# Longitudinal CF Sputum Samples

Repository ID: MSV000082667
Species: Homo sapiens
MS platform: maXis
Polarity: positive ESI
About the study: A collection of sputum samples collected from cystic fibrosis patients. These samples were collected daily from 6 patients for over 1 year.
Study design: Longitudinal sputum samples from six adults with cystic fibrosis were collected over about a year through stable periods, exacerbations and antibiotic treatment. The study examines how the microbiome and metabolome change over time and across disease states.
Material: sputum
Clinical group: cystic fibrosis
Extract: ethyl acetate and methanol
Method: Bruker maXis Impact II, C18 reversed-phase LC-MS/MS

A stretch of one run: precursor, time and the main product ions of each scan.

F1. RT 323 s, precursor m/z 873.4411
strong (>30%): 871.4344 871.7681
medium (5-30%): 203.0830 260.1050 345.1981 373.1890 374.2021 476.2337 504.2288 866.7496

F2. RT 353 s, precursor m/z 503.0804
strong (>30%): 145.0772 146.0637 173.0727 174.0659 239.0710 283.0941 321.1317 412.1052
medium (5-30%): 208.0883 237.0370

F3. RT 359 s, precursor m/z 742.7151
strong (>30%): 184.0751 437.1945
medium (5-30%): 267.1201 282.3401 315.1321 438.2021 556.2911 605.2971 605.5574 693.3804

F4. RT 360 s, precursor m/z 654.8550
strong (>30%): 187.1456 343.1930 437.1973 438.1982 575.3271
medium (5-30%): 101.0774 120.0831 215.1388 276.1300 452.2403

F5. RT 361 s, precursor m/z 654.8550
strong (>30%): 101.0743 120.0837 187.1432 215.1400 276.1320 343.1947 437.1931 575.3259
medium (5-30%): 230.1507 447.1814

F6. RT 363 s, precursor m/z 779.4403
strong (>30%): 437.1881
medium (5-30%): 217.1374 361.2770 365.1866 381.6708 415.2137 438.1941 453.1703 578.8141 692.0651

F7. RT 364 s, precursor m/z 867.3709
strong (>30%): 453.1657
medium (5-30%): 454.1693 455.1684 605.5443
weak (<5%): 361.6976 415.2126 437.1940 456.1724 457.2044 604.5240

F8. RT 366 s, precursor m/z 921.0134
strong (>30%): 243.1354 244.1363 261.1425 356.2169 374.2286 518.2927 846.9637 847.4618 912.4938 913.4968

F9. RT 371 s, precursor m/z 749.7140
strong (>30%): 136.0777 184.0739 249.1574 277.1541 385.2682 605.5481 606.5479
medium (5-30%): 348.1851 746.5928 749.7122

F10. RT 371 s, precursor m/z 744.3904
strong (>30%): 184.0747 605.5502
medium (5-30%): 86.1018 113.0683 136.0791 249.1599 603.5294 606.5536 669.3504 742.5753

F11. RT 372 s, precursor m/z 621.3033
strong (>30%): 265.1089 476.0245 477.9933 490.0689 520.8170 540.0067 540.9982 541.9890 558.0030
medium (5-30%): 107.0518

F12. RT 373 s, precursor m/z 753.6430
strong (>30%): 136.0769 187.1439 215.1382 283.1285 343.1993 361.2709 611.5371
medium (5-30%): 137.0827 267.1147 344.1936

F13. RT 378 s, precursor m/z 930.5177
strong (>30%): 358.1725
medium (5-30%): 110.0767 341.1429 359.1751 440.2885 470.7659 655.5535 742.5709 761.0413 861.4497

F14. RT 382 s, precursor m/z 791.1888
strong (>30%): 605.5483 606.5508
medium (5-30%): 184.0738 358.1686 603.5333 604.5322 607.5466 788.6149
weak (<5%): 352.2839 787.6014

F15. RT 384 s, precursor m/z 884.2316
strong (>30%): 358.1714
medium (5-30%): 341.1414 359.1693 361.2686 471.2526 605.5502 625.5224 627.5410 628.5336 825.8718

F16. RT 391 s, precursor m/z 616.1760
strong (>30%): 557.1593 616.1750
medium (5-30%): 313.2721 339.2918 558.1659 614.1856
weak (<5%): 342.0768 362.1946 555.1614 559.1708

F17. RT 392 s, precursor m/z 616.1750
strong (>30%): 616.1736
medium (5-30%): 557.1611 558.1584 614.1840
weak (<5%): 102.0941 255.1279 313.2711 543.1457 555.1584 559.1670

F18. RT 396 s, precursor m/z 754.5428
strong (>30%): 754.5389
medium (5-30%): 184.0756 260.1982 268.2272 269.2213 339.2837 361.2755 382.2654 383.2763 496.3584

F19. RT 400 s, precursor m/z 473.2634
strong (>30%): 433.2294
medium (5-30%): 195.0031 313.2698 415.2275
weak (<5%): 87.0488 195.0345 326.9522 434.2288 449.1900 467.2002

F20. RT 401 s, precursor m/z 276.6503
strong (>30%): 104.1103 184.0744 216.9790
medium (5-30%): 112.9941 149.0143 180.9559 190.9615 192.9552 210.9681 228.9852

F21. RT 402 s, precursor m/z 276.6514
strong (>30%): 104.1098 184.0736 210.9708
medium (5-30%): 112.9942 149.0132 167.0213 190.9646 216.9778 242.0631 244.0242

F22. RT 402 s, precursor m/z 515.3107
strong (>30%): 459.2469
medium (5-30%): 104.1099 313.2732 478.3273 485.7776 515.3114
weak (<5%): 105.1128 146.9832 460.2499 486.2770

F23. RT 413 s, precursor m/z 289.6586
strong (>30%): 184.0735
medium (5-30%): 104.1105 125.0008 135.1182 149.0147 167.0235 181.0940 185.0758 188.1019 246.9889

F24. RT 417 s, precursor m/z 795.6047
strong (>30%): 184.0744
medium (5-30%): 603.5281 605.5452 606.5567 607.5476 795.6014
weak (<5%): 340.2942 655.5729 656.5541 735.5334

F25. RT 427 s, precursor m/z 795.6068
strong (>30%): 184.0733
medium (5-30%): 185.0777 606.5504 607.5576
weak (<5%): 88.0433 268.2751 605.5524 608.5593 655.5649 656.5761

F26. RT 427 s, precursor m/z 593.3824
strong (>30%): 200.1382 260.1929 268.2257 382.2675 544.3467 591.4117
medium (5-30%): 147.1145 285.1459 459.7708 467.3605

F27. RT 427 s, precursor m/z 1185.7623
strong (>30%): 1185.7643
medium (5-30%): 358.1736 362.2717 502.2499 606.5521 645.2904 808.7001 811.6075 816.5959 1044.8694

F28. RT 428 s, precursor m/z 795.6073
strong (>30%): 184.0747
medium (5-30%): 605.5472 606.5505 607.5482
weak (<5%): 185.0769 186.0800 339.2962 415.2344 653.5526 656.5543

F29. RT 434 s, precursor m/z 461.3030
strong (>30%): 312.2715
medium (5-30%): 97.1038 117.0232 124.0852 144.0123 162.0247 193.0800 255.2882 269.2311 398.2733

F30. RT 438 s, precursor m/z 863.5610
strong (>30%): 184.0756 603.5330 605.5491 606.5471
medium (5-30%): 107.0918 339.2890 504.3083 604.5429 604.5966 746.4176

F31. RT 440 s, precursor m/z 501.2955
strong (>30%): 461.2611
medium (5-30%): 341.3033 443.2524 462.2652
weak (<5%): 120.9677 195.0046 381.3024 459.2111 477.2354 495.2299

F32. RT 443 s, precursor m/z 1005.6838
strong (>30%): 524.3680 525.3732
medium (5-30%): 184.0731 482.3271 506.3665 525.4100 546.3540 560.4037 841.3383 989.6008

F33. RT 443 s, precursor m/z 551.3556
strong (>30%): 184.0741 551.3533
medium (5-30%): 104.1069 176.9928 199.0939 201.0165 207.9974 343.3086 461.2596 489.2839

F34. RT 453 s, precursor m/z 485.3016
strong (>30%): 445.2675
medium (5-30%): 176.9935 194.9991 312.3273 427.2595 479.2450
weak (<5%): 228.9800 341.3060 365.2995 480.2473

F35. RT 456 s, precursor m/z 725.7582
strong (>30%): 337.2713 339.2855 390.2765 585.5209 586.5234
medium (5-30%): 184.0769 338.2784 392.2964 587.5358 723.5962

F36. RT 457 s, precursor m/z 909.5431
strong (>30%): 184.0737 283.0158 629.5368
medium (5-30%): 284.0207 341.2960 628.5338 630.5519 649.5151 650.5370 651.5134

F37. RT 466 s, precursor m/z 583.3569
strong (>30%): 583.3562
medium (5-30%): 194.0795 273.1125 274.1185 276.1300 279.9207 305.2473 385.1647 398.1680 522.3281

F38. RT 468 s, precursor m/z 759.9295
strong (>30%): 184.0740
medium (5-30%): 168.0674 204.0874 274.0891 292.1021 366.1406 520.5031 577.5131
weak (<5%): 264.2656 367.1422

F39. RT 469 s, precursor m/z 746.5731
strong (>30%): 184.0733 605.5490
medium (5-30%): 185.0776 603.5293 606.5490
weak (<5%): 265.2578 364.2669 385.2711 604.5297 607.5485

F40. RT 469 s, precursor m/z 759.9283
strong (>30%): 184.0742
medium (5-30%): 168.0655 204.0863 274.0927 292.1018 366.1359 367.1418 520.5054 577.5163
weak (<5%): 339.2833

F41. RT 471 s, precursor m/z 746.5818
strong (>30%): 184.0735 605.5471
medium (5-30%): 606.5504
weak (<5%): 185.0752 265.2509 267.2639 308.2908 385.2716 603.5317 607.5519

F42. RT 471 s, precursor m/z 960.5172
strong (>30%): 237.1219
medium (5-30%): 120.0815 238.1314 555.2441 683.3201 782.3959 832.1139 881.4377 955.5344 960.5137

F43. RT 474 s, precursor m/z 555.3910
strong (>30%): 555.3914
medium (5-30%): 86.1155 95.0526 201.1106 342.2009 355.1707 387.3062 421.3060 503.3060 537.3730

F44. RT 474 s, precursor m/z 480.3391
strong (>30%): 308.3307
medium (5-30%): 89.0602 102.0927 123.1181 172.9569 309.3320 318.2169 326.3370 339.2862 341.3103

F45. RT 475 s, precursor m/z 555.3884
strong (>30%): 555.3862
medium (5-30%): 129.1310 197.0828 205.1372 265.1630 291.1472 307.1055 324.2808 537.3770 547.3827

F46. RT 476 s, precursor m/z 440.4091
strong (>30%): 283.2609 284.2653 340.3168 440.4053
medium (5-30%): 84.0866 85.0696 102.0955 300.2924 341.3233 438.2969

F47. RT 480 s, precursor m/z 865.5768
strong (>30%): 184.0763 603.5337 604.5453 605.5466
medium (5-30%): 95.0879 208.0005 265.2709 507.2621 520.5021 606.5486

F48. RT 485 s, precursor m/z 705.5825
strong (>30%): 184.0738 339.2885
medium (5-30%): 340.2917
weak (<5%): 125.0007 149.1349 186.0788 338.2716 364.2664 365.2665 605.5446

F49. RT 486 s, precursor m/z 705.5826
strong (>30%): 184.0736 339.2894
medium (5-30%): 340.2886
weak (<5%): 125.0964 185.0823 279.2611 338.2694 341.2913 364.2615 561.5223

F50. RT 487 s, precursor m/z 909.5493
strong (>30%): 184.0736 283.0186 909.5448
medium (5-30%): 284.0213 341.3001 628.5475 629.5498 630.5524 649.5050 907.5237

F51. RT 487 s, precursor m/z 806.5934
strong (>30%): 184.0740
medium (5-30%): 146.9820 185.0781 361.2721 487.3010 509.2761 603.5352 605.5468 625.5103 749.5004

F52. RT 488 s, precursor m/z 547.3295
strong (>30%): 319.1065 375.1714 431.2362
medium (5-30%): 320.1106 376.1739 377.1715 393.1756 487.2929 509.2827 531.2550

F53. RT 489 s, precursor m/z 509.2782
strong (>30%): 509.2771
medium (5-30%): 453.2155
weak (<5%): 104.1117 320.1094 376.1718 377.1778 378.1825 397.1524 454.2174 455.2304

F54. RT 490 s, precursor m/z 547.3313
strong (>30%): 319.1112 375.1716
medium (5-30%): 320.1072 376.1750 431.2346 432.2389 509.2761 531.2634
weak (<5%): 123.0465 165.0522

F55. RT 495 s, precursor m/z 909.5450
strong (>30%): 184.0735 283.0192
medium (5-30%): 261.0344 341.3044 628.5381 629.5509 631.5561 649.5139 651.5214 907.5237

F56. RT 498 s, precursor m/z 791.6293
strong (>30%): 184.0747 605.5484
medium (5-30%): 603.5327 604.5320 606.5534 607.5571
weak (<5%): 185.0775 352.2837 788.6106 789.6097

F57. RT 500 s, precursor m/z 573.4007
strong (>30%): 573.3961
medium (5-30%): 97.0716 181.1268 241.1076 295.1163 324.2623 341.2943 527.3902 528.4023 555.3777

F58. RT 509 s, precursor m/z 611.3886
strong (>30%): 611.3874
medium (5-30%): 154.0605 165.0569 249.1130 274.1136 276.1325 323.1191 365.9930 411.1829 548.2656

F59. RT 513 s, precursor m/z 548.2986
strong (>30%): 119.0881
medium (5-30%): 111.0463 120.0892 129.0547 133.0675 135.0832 263.1254 307.1118 397.1890 531.2698

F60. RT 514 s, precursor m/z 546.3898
strong (>30%): 119.0877 374.3776
medium (5-30%): 121.1041 263.1255 375.3811 392.3862 393.3835 472.3574 528.3715 546.3841

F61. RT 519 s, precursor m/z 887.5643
strong (>30%): 184.0726 341.2993 627.5308 628.5402
medium (5-30%): 267.2670 283.0186 342.3080 625.5083 629.5427 885.5415

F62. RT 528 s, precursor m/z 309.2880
strong (>30%): 309.2869
medium (5-30%): 97.0426 115.0591 145.1002 151.1096 209.1690 223.1777 253.2267
weak (<5%): 154.0984 269.1730

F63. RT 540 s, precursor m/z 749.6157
strong (>30%): 184.0739
medium (5-30%): 185.0770 605.5463 606.5540
weak (<5%): 125.0012 186.0786 361.2732 745.5953 746.5981 747.6028

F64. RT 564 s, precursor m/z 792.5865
strong (>30%): 184.0739
medium (5-30%): 605.5496 606.5536 733.5126 792.5853
weak (<5%): 146.9838 185.0765 607.5617 734.5175 790.6298

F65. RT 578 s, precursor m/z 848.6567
strong (>30%): 184.0742
medium (5-30%): 185.0800 789.5791
weak (<5%): 86.0989 262.1939 782.5571 785.5488 788.5585 807.9920 845.6291

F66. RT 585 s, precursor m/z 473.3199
strong (>30%): 305.1324 361.1932
medium (5-30%): 146.0990 249.0655 249.1003 250.0703 306.1312 307.1272 362.1945 417.2566

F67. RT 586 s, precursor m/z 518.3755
strong (>30%): 305.1283 361.1931 417.2528
medium (5-30%): 184.0723 245.2289 306.1252 362.2027 418.2591 473.3189
weak (<5%): 515.3851

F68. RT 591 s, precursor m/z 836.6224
strong (>30%): 184.0723
medium (5-30%): 86.1093 109.1062 149.1365 361.2680 389.3841 484.2761 651.5422 653.5552 655.5593

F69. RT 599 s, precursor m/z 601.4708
strong (>30%): 100.0564 101.0645 133.0887 235.1418 316.2028 542.5525 560.4630

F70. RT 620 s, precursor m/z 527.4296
strong (>30%): 527.4257
medium (5-30%): 123.0841 163.1409 295.1956 389.3239 483.3877 508.4521 524.5944
weak (<5%): 361.2642 507.4235

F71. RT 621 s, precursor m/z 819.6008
strong (>30%): 184.0724
medium (5-30%): 84.0932 104.1123 146.9845 185.0806 209.0798 759.5321 760.5331 762.5584 819.6041

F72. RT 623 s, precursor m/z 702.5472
strong (>30%): 184.0748
medium (5-30%): 185.0803 265.2528 279.2684 339.2884 340.2950 364.2569 561.5137
weak (<5%): 337.2742 563.5287

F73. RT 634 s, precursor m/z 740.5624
strong (>30%): 184.0741 740.5620
medium (5-30%): 97.0677 185.0770 601.5078 683.5053
weak (<5%): 361.2721 374.3051 600.5261 737.5611

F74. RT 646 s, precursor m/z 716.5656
strong (>30%): 184.0731 264.2661
medium (5-30%): 109.1026 252.2703 265.2717 506.4918 518.4859 536.4938
weak (<5%): 115.0732 124.1403

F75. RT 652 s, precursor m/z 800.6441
strong (>30%): 184.0735
medium (5-30%): 155.1809 385.2665 457.3638 459.2442 658.5288 755.4872 759.5262 796.6374 798.5341

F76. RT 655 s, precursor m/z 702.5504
strong (>30%): 184.0739
medium (5-30%): 339.2888 364.2558 561.5123 563.5363
weak (<5%): 86.0989 95.0870 184.1472 520.5072 521.5052

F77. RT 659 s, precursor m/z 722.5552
strong (>30%): 184.0741 722.5546
medium (5-30%): 361.2724
weak (<5%): 185.0814 186.0780 542.4880 664.4688 679.4570 720.5888 720.6472

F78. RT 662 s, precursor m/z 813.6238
strong (>30%): 184.0742
medium (5-30%): 97.1030 133.1046 146.9918 164.9960 185.0768 751.5143 775.5658 810.5884 813.6223

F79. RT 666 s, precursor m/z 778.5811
strong (>30%): 184.0746
medium (5-30%): 185.0758 307.2995 361.2725 362.2749 385.2698 389.3101 599.5027 723.4833 775.5676

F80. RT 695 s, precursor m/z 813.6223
strong (>30%): 184.0756
medium (5-30%): 146.9848 185.0735 207.9961 605.5342 752.5156 810.6045 811.6038 813.6218
weak (<5%): 626.5181

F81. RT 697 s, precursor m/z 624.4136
strong (>30%): 439.2036 495.2662 551.3254
medium (5-30%): 301.1248 383.1364 440.2059 496.2627 552.3369 607.3914 608.4058

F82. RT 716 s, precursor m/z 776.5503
strong (>30%): 184.0727
medium (5-30%): 97.0675 247.1729 273.2027 386.2812 387.2827 418.4595 733.5047 774.5339 776.5523

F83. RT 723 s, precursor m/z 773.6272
strong (>30%): 184.0749
medium (5-30%): 164.0076 185.0787 186.0790 385.2749 731.5126 732.4929
weak (<5%): 146.0076 729.4866 770.5839

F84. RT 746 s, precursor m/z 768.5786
strong (>30%): 184.0730 563.5421 709.5133 768.5820
medium (5-30%): 146.9842 585.5140 586.5369 627.5363 628.5322 710.5105

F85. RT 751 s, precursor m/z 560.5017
strong (>30%): 560.5056
medium (5-30%): 121.0596 138.0773 183.1158 189.0611 244.1213 293.1455 319.1785 417.2578 557.3424

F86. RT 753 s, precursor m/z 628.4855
strong (>30%): 560.5007 561.4999
medium (5-30%): 123.0466 182.0952 195.1082 223.0707 255.1260 454.3707 560.4564 562.4988

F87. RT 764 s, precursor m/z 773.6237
strong (>30%): 184.0737
medium (5-30%): 185.0837 205.0916 383.1142 583.4014 614.5967 633.5607 634.5331 731.4917 773.6274

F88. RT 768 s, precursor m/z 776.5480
strong (>30%): 164.0084 184.0756
medium (5-30%): 95.1069 120.9725 279.2694 386.2441 611.5472 731.4952 774.5400 776.5544

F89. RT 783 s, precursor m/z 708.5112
strong (>30%): 551.3229 607.3850 663.4479
medium (5-30%): 111.1196 184.0714 439.2069 495.2653 552.3267 608.3984 664.4536

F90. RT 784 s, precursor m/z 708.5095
strong (>30%): 495.2598 551.3281 607.3936 608.3890 663.4496 664.4553
medium (5-30%): 184.0716 496.2669 552.3365 665.4572

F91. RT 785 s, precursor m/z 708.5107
strong (>30%): 495.2643 551.3254 552.3371 607.3919 608.3912 663.4503 664.4565
medium (5-30%): 184.0718 496.2655 553.3373

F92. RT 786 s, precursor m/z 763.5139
strong (>30%): 101.0733 184.0742
medium (5-30%): 185.0770
weak (<5%): 95.0914 98.0747 102.1329 125.0043 164.0064 186.0812 760.5717

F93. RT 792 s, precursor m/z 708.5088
strong (>30%): 495.2626 551.3248 552.3284 607.3874 608.3934 663.4521 664.4561
medium (5-30%): 496.2676 553.3301 609.3935

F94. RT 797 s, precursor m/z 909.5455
strong (>30%): 184.0727 283.0167 628.5331 629.5455 630.5518 907.5323 909.5452
medium (5-30%): 627.5421 631.5536 649.5192

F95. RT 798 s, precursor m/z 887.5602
strong (>30%): 184.0733 283.0194 627.5262 628.5383 629.5468 885.5431 887.5562
medium (5-30%): 605.5430 607.5577 625.5015

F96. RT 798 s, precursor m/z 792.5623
strong (>30%): 184.0734 605.5474 606.5511
medium (5-30%): 185.0746 265.2522 339.2883 603.5312 604.5345 607.5559 735.5318

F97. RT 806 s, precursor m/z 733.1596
strong (>30%): 184.0727 339.2872 733.1595
medium (5-30%): 185.0769 307.2964 340.2916 392.2898 589.5474 591.5665 730.5864

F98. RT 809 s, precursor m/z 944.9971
strong (>30%): 942.5098 944.9924
medium (5-30%): 462.7257 517.5770 605.5475 686.3337 780.2053 842.1797 927.1788 941.7149

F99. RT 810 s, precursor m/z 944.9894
strong (>30%): 866.9152 878.7653 904.2634 940.7977 941.8298 941.9042 942.1922 944.9803
medium (5-30%): 392.9776 840.5546

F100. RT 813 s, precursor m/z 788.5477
strong (>30%): 605.5492 606.5499
medium (5-30%): 184.0780 185.0811 339.2852 603.5269 604.5282 607.5497 691.1230 786.5912

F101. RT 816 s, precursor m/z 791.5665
strong (>30%): 605.5507
medium (5-30%): 421.2608 584.2017 603.5264 604.5312 605.6400 606.5508 607.5621 608.7786 664.8416

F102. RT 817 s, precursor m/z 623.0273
strong (>30%): 393.9696 455.9862 475.9916 477.9836 540.0026 623.0328
medium (5-30%): 144.9323 355.7917 462.3025 558.0161
